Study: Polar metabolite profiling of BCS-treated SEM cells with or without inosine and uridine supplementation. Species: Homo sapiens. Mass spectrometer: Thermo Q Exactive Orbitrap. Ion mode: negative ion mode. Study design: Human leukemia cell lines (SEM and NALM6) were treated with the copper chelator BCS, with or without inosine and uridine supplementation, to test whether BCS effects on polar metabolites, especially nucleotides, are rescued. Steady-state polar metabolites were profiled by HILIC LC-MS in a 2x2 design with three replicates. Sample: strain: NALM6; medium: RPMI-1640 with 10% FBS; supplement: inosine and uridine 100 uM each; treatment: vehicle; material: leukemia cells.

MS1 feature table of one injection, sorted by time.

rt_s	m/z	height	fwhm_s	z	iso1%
352	269.039	5.0e5	10	-	-
352	796.939	4.5e5	9	-	-
352	272.002	4.4e5	6	-	-
352	353.973	3.8e5	29	-	-
352	198.015	3.7e5	10	-	-
352	234.970	3.6e5	25	-	-
352	243.990	3.6e5	8	-	-
353	277.990	7.1e5	25	-	-
353	378.970	5.2e5	16	-	-
353	226.009	4.9e5	5	-	-
353	198.002	2.9e5	8	-	-
353	78.906	2.6e5	22	-	-
354	707.143	5.4e5	12	-	-
354	259.970	4.1e5	12	-	-
354	822.913	3.9e5	8	-	-
354	121.000	2.8e5	23	-	-
355	307.000	4.4e5	31	-	-
355	735.174	3.2e5	10	-	-
356	110.026	5.0e5	22	-	-
357	122.087	8.6e5	23	-	-
357	261.974	4.2e5	21	-	-
357	94.996	4.1e5	9	-	-
357	209.031	3.7e5	14	-	-
357	98.994	3.3e5	35	-	-
359	759.972	6.0e5	37	-	-
359	399.959	2.7e5	10	-	-
360	416.947	1.8e6	88	-	-
360	306.968	7.8e5	15	-	-
360	372.958	6.9e5	47	-	-
360	828.896	6.0e5	21	-	-
360	229.016	2.5e5	10	-	-
360	137.106	2.4e5	15	-	-
361	394.764	8.5e5	10	-	-
361	120.071	8.1e5	20	-	-
361	309.993	3.1e5	14	-	-
363	426.953	5.0e5	20	-	-
363	76.748	2.1e5	20	-	-
364	138.989	3.8e5	7	-	-
364	108.004	3.7e5	14	-	-
364	242.177	3.5e5	20	-	-
364	310.977	2.9e5	9	-	-
364	156.002	2.5e5	23	-	-
364	99.242	2.0e5	15	-	-
366	394.915	1.4e6	13	-	-
366	88.218	3.2e5	17	-	-
367	790.864	7.7e5	18	-	-
367	760.968	2.9e5	24	-	-
368	395.015	1.1e6	5	-	-
368	822.912	3.3e5	8	-	-
368	293.176	2.4e5	6	-	-
369	306.969	8.8e5	25	-	-
369	187.043	8.0e5	33	-	-
369	290.040	5.7e5	12	-	-
369	277.943	3.9e5	13	-	-
369	175.487	3.6e5	10	-	-
369	395.761	2.9e5	14	-	-
369	214.986	2.1e5	9	-	-
369	197.738	1.8e5	8	-	-
370	201.026	7.0e5	15	-	-
370	169.009	4.2e5	20	-	-
370	171.016	3.3e5	22	-	-
371	395.176	1.8e6	18	-	-
371	394.746	9.1e5	6	-	-
371	90.028	6.5e5	13	-	-
372	173.027	7.3e5	10	-	-
372	834.904	6.9e5	40	-	-
372	520.963	5.9e5	15	-	-
372	261.042	4.3e5	13	-	-
372	394.878	3.3e5	10	-	-
372	116.037	3.1e5	22	-	-
372	124.989	3.0e5	13	-	-
372	200.998	2.9e5	8	-	-
374	159.012	1.1e6	8	-	-
374	395.015	1.0e6	13	-	-
374	247.027	6.4e5	7	-	-
374	293.032	4.2e5	6	-	-
374	276.025	3.7e5	14	-	-
374	276.044	3.0e5	18	-	-
375	172.026	1.3e6	16	-	-
375	207.052	7.5e5	22	-	-
375	142.016	7.3e5	20	-	-
375	394.907	4.3e5	6	-	-
375	121.031	3.5e5	68	-	-
375	187.026	3.5e5	38	-	-
376	287.041	8.0e5	18	-	-
376	407.064	4.8e5	14	-	-
376	107.992	4.1e5	14	-	-
376	447.059	4.0e5	18	-	-
376	173.014	3.1e5	14	-	-
376	154.997	3.0e5	14	-	-
376	169.989	3.0e5	20	-	-
377	187.099	8.7e5	16	-	-
377	319.048	6.4e5	44	-	-
377	260.970	2.7e5	9	-	-
377	228.979	2.5e5	16	-	-
378	257.995	9.6e5	14	-	-
378	129.040	9.1e5	18	-	-
378	124.000	8.1e5	25	-	-
378	294.993	5.1e5	14	-	-
378	277.990	3.8e5	14	-	-
